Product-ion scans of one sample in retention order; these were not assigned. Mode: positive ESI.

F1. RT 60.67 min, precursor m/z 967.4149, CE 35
# Mass  norm. int.
949.576  92
938.482  19
927.693  47
910.398  88
878.114  76
847.313  100

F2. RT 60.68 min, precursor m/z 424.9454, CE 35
# Mass  norm. int.
423.253  11
408.210  12
407.237  100
406.277  50
401.198  11
378.009  25
365.361  34
208.873  12
154.960  11
152.144  19

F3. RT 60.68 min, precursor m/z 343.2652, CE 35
# Mass  norm. int.
329.099  8
325.346  100

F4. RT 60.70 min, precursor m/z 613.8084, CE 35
# Mass  norm. int.
606.404  24
595.492  100
593.525  22
581.395  15
571.912  34
513.159  19
471.094  28
452.889  15
327.182  15
257.126  19

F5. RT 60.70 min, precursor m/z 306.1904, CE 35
# Mass  norm. int.
288.985  61
288.070  75
285.084  21
270.928  28
270.018  29
264.929  100
256.938  49
247.060  13
215.239  17
113.011  52

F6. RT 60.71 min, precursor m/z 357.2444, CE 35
# Mass  norm. int.
339.213  100
315.763  8
308.206  6
269.152  4
245.041  5
243.284  5
217.146  4
172.877  5

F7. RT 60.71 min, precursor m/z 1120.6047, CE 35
# Mass  norm. int.
877.910  54
677.854  100
482.520  15

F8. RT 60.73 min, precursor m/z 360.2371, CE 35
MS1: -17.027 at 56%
# Mass  norm. int.
342.958  34
342.224  100
324.964  53
311.256  45
289.079  57
275.284  33
271.255  25
237.062  24
195.167  27
187.201  22

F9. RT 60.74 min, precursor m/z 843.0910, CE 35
# Mass  norm. int.
806.048  36
759.043  100
579.977  41
307.914  54

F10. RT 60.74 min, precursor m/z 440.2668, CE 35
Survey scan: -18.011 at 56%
# Mass  norm. int.
423.317  47
413.659  49
405.094  100
393.699  60
386.867  99
379.437  34
353.394  72
337.368  63
251.195  82
155.047  59

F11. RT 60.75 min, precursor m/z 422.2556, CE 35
# Mass  norm. int.
404.813  76
404.020  100
386.852  61
383.340  36
378.248  44
369.364  47
362.218  43
279.202  35
273.288  39
182.998  37

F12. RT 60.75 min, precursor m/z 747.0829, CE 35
# Mass  norm. int.
729.657  100
708.867  24
696.375  96
438.479  24

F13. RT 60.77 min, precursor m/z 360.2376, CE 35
# Mass  norm. int.
343.143  23
342.191  74
329.140  38
325.175  27
303.263  33
289.271  100
271.120  23
249.174  27
219.184  28
150.999  58

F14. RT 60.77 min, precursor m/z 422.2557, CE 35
# Mass  norm. int.
405.351  100
402.138  87
386.335  16
380.728  47
368.305  48
362.141  35
337.418  28
283.152  20
200.114  15
173.029  24

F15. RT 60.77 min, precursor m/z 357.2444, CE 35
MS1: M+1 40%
# Mass  norm. int.
339.291  100
321.328  13
315.826  5

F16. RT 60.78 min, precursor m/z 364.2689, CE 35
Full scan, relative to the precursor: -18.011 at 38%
# Mass  norm. int.
354.913  24
346.842  21
346.097  100
336.145  19
329.400  21
323.112  29
251.948  20
193.205  20
160.956  17
159.069  15

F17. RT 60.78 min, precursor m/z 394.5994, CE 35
# Mass  norm. int.
377.439  100
359.097  15
358.285  19
353.152  9
349.684  11
349.023  16
220.796  16
185.128  11
165.844  10
154.810  10

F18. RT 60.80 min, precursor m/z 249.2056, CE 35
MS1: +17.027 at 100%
# Mass  norm. int.
230.958  13
193.131  5
174.850  11
173.073  100

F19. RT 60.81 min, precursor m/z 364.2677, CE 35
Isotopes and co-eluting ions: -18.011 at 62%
# Mass  norm. int.
347.339  33
346.244  100
320.896  17
301.222  9
170.819  10
151.011  7
127.068  12
112.992  26

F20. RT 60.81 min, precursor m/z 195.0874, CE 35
# Mass  norm. int.
177.094  25
170.814  5
153.809  15
151.162  6
138.106  100
132.977  10
110.961  4

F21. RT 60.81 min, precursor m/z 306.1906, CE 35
# Mass  norm. int.
289.054  55
288.081  100
257.181  15
222.865  8
196.978  13
169.128  17
125.138  10
111.037  8

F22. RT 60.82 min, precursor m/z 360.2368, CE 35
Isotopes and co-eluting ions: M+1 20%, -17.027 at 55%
# Mass  norm. int.
358.340  27
343.177  50
342.166  67
328.923  40
325.302  41
289.250  100
283.211  45
244.202  57
225.133  29
152.933  30

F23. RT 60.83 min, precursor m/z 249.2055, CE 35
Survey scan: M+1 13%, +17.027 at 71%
# Mass  norm. int.
231.100  22
193.023  5
174.885  8
172.905  100
116.909  5
114.847  34

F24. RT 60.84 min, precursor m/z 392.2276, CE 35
# Mass  norm. int.
383.688  20
373.843  28
356.362  19
280.004  53
278.816  47
171.157  19
167.932  38
166.991  38
149.994  45
148.978  100

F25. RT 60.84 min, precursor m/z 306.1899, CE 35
# Mass  norm. int.
289.314  100
271.001  26
270.011  30
265.009  84
264.176  26
257.139  48
217.912  22
209.070  30
112.980  57
100.963  20

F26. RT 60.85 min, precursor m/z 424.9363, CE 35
# Mass  norm. int.
393.292  32
390.210  20
384.016  38
381.319  28
351.394  22
333.166  37
325.354  24
323.836  23
295.016  100
233.143  34

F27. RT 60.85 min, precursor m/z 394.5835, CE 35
# Mass  norm. int.
385.242  28
377.384  100
372.107  56
356.044  28
349.995  32
266.273  16
257.236  18
237.269  20
223.254  18
221.198  17

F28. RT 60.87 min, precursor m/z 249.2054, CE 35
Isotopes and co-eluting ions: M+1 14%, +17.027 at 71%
# Mass  norm. int.
230.907  5
174.987  8
173.063  100
132.964  5
114.935  21

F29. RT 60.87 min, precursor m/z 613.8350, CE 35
# Mass  norm. int.
606.743  89
595.550  68
567.149  100
553.538  59
522.551  72
491.219  62
426.511  66
393.365  49
351.254  44
255.221  53

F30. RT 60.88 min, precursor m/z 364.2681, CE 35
# Mass  norm. int.
347.194  82
346.196  100
314.977  23
295.265  14
289.347  13
278.000  14
259.182  20
253.023  18
250.130  13
164.821  18

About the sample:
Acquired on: LTQ-FT (Thermo Fisher Scientific)
Sample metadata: blank injection
Study: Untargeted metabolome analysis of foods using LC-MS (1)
